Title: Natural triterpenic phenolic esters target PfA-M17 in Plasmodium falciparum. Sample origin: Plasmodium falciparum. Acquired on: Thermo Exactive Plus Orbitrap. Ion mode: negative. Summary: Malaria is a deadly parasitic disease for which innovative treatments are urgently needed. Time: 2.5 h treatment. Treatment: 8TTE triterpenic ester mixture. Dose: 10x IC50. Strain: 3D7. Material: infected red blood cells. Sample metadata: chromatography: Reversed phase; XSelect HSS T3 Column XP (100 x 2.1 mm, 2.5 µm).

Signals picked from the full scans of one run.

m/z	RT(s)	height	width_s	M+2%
356.206	1110	3.3e6	6	-
283.237	1110	9.6e5	5	-
285.180	1110	7.6e5	6	-
510.389	1111	2.2e6	7	-
581.414	1111	1.7e6	7	-
553.420	1111	4.9e5	5	-
510.342	1111	4.8e5	7	-
319.214	1111	4.6e5	6	-
512.357	1111	4.4e5	6	-
569.414	1111	4.0e5	7	-
551.368	1111	1.0e6	4	-
332.222	1111	4.7e5	8	-
551.404	1111	4.6e5	6	-
256.191	1111	3.8e5	18	-
511.373	1112	2.0e6	5	-
583.466	1112	6.8e5	6	-
573.405	1112	2.9e6	4	8
567.471	1112	2.0e6	6	-
565.419	1112	1.5e6	4	-
572.409	1112	7.9e5	4	-
493.362	1112	7.2e5	8	-
636.492	1112	4.6e5	11	-
371.261	1112	4.2e5	6	-
547.409	1113	3.5e6	4	6
523.373	1113	3.4e6	4	-
318.182	1113	2.5e6	6	31
539.368	1113	1.4e6	15	-
326.213	1113	9.8e5	5	-
426.321	1113	7.9e5	4	-
253.167	1113	5.4e5	6	-
331.237	1113	4.8e5	5	-
535.373	1113	4.0e5	5	-
266.175	1114	3.6e6	8	-
583.430	1114	1.7e6	4	-
337.285	1114	9.3e5	6	-
292.154	1114	4.2e5	8	-
252.196	1115	1.2e6	6	-
294.206	1115	1.1e6	6	-
492.331	1115	1.1e6	8	-
362.217	1116	1.3e6	13	-
529.347	1116	1.3e6	12	-
362.196	1116	5.1e5	6	-
267.170	1116	3.7e5	11	-
525.388	1117	2.6e6	4	-
545.378	1117	1.7e6	6	-
269.186	1117	1.5e6	6	-
299.196	1117	9.4e5	10	-
485.357	1117	7.6e5	5	-
512.368	1117	6.2e5	6	-
352.188	1117	6.1e5	12	-
269.222	1117	5.6e5	5	-
299.149	1117	5.6e5	8	-
338.173	1117	4.6e5	7	-
495.378	1117	4.4e5	11	-
512.404	1117	4.4e5	5	-
527.440	1117	3.9e5	6	-
266.211	1117	3.7e5	6	-
284.185	1118	3.7e6	12	-
353.279	1118	1.6e6	15	-
559.394	1118	1.3e6	4	-
542.415	1118	1.0e6	5	-
264.159	1118	8.6e5	6	-
401.300	1118	7.3e5	5	-
313.183	1118	6.2e5	8	-
279.159	1118	5.5e5	11	-
340.248	1118	3.7e5	12	-
455.347	1118	3.7e6	4	-
284.149	1118	3.4e6	4	-
304.192	1118	2.4e6	4	-
471.342	1118	1.6e6	4	-
497.430	1118	1.3e6	6	-
305.186	1118	7.5e5	9	-
517.383	1118	4.7e5	6	-
348.199	1118	4.1e5	4	-
312.216	1119	3.7e6	10	-
369.274	1119	1.5e6	7	-
413.300	1119	1.1e6	9	-
292.190	1119	6.2e5	6	-
271.154	1119	4.0e5	12	-
543.399	1119	3.9e5	5	-
334.222	1119	3.1e6	6	-
328.175	1119	1.6e6	10	-
365.243	1119	1.3e6	5	-
267.159	1119	1.2e6	10	-
456.295	1119	1.1e6	6	-
331.222	1119	9.7e5	10	-
306.180	1119	5.7e5	5	-
390.284	1119	4.8e5	3	-
250.144	1119	4.6e5	11	-
527.404	1119	4.1e5	6	-
269.138	1119	4.0e5	4	-
366.190	1119	3.8e5	4	-
531.435	1120	3.8e6	5	-
294.217	1120	1.2e6	4	-
469.362	1120	1.0e6	22	-
475.337	1120	9.3e5	6	-
589.477	1120	8.9e5	3	-
434.310	1120	8.6e5	4	-
501.352	1120	7.6e5	7	-
409.342	1120	7.0e5	7	-
462.305	1120	5.5e5	4	-
283.201	1120	5.5e5	13	-
406.279	1120	5.0e5	5	-
251.139	1120	4.1e5	4	-
547.394	1120	3.8e5	6	-
316.230	1120	3.7e5	7	-
474.352	1120	2.2e6	5	-
252.159	1120	2.1e6	15	-
291.170	1120	1.0e6	4	-
444.294	1120	9.7e5	6	-
411.321	1120	8.1e5	8	-
619.451	1120	5.9e5	3	-
547.430	1120	5.5e5	6	-
474.305	1120	5.4e5	4	-
380.279	1120	4.0e5	3	-
285.169	1120	3.7e5	4	-
527.368	1121	1.7e6	7	-
304.175	1121	1.4e6	7	-
439.316	1121	1.3e6	8	-
410.289	1121	1.2e6	6	-
384.274	1121	1.0e6	7	-
515.367	1121	9.2e5	6	-
356.279	1121	9.0e5	10	-
476.321	1121	8.9e5	4	-
457.326	1121	8.3e5	8	-
396.273	1121	8.1e5	5	-
453.331	1121	7.6e5	10	-
303.191	1121	6.9e5	11	-
374.253	1121	6.7e5	7	-
551.440	1121	6.5e5	6	-
255.159	1121	5.3e5	11	-
553.383	1121	5.3e5	7	-
441.367	1121	4.6e5	7	-
416.300	1121	4.2e5	6	-
425.300	1121	4.1e5	8	-
542.378	1121	4.1e5	10	-
309.180	1121	3.9e5	11	-
424.305	1121	3.3e6	6	-
470.321	1121	2.6e6	3	-
425.337	1121	2.0e6	13	-
441.331	1121	2.0e6	8	-
422.289	1121	1.6e6	6	-
439.352	1121	1.5e6	4	-
305.172	1121	1.2e6	4	-
540.399	1121	1.1e6	8	-
386.253	1121	9.9e5	5	-
442.315	1121	9.2e5	15	-
483.342	1121	8.1e5	8	-
438.284	1121	6.9e5	7	-
423.321	1121	6.6e5	8	-
427.315	1121	6.4e5	7	-
440.300	1121	6.1e5	9	-
545.451	1121	5.4e5	7	-
524.376	1121	5.3e5	4	-
454.327	1121	4.4e5	8	-
268.227	1121	4.4e5	6	-
408.273	1121	4.3e5	4	-
414.248	1121	4.2e5	6	-
317.195	1121	4.0e5	7	-
323.196	1121	3.9e5	10	-
481.326	1122	3.4e6	4	-
352.248	1122	3.3e6	5	-
426.321	1122	2.2e6	6	-
428.299	1122	1.9e6	4	-
357.274	1122	1.9e6	7	-
382.258	1122	1.6e6	4	-
467.310	1122	1.6e6	5	-
469.326	1122	1.4e6	7	40
521.357	1122	1.4e6	5	-
484.337	1122	9.1e5	6	-
451.316	1122	9.1e5	5	-
467.383	1122	6.1e5	5	-
436.305	1122	5.9e5	4	-
556.393	1122	5.9e5	8	-
464.311	1122	5.6e5	3	-
536.368	1122	5.5e5	7	-
465.367	1122	5.0e5	6	-
468.342	1122	4.4e5	8	-
404.240	1122	4.0e5	3	-
346.222	1123	3.2e6	6	-
519.341	1123	2.6e6	4	-
557.378	1123	2.2e6	5	-
458.310	1123	2.0e6	5	-
412.305	1123	1.6e6	5	-
498.353	1123	1.0e6	4	-
315.179	1123	7.7e5	9	-
539.477	1123	6.8e5	5	-
505.326	1123	6.7e5	6	-
328.248	1123	6.2e5	7	-
346.183	1123	6.1e5	4	-
254.211	1123	5.7e5	5	-
394.294	1123	5.4e5	5	-
398.253	1123	5.0e5	11	-
423.285	1123	4.4e5	6	-
297.169	1123	1.7e6	5	-
272.149	1123	1.5e6	6	-
399.284	1123	1.4e6	8	-
531.399	1123	9.2e5	6	-
341.206	1123	7.4e5	8	-
314.151	1123	4.8e5	5	-
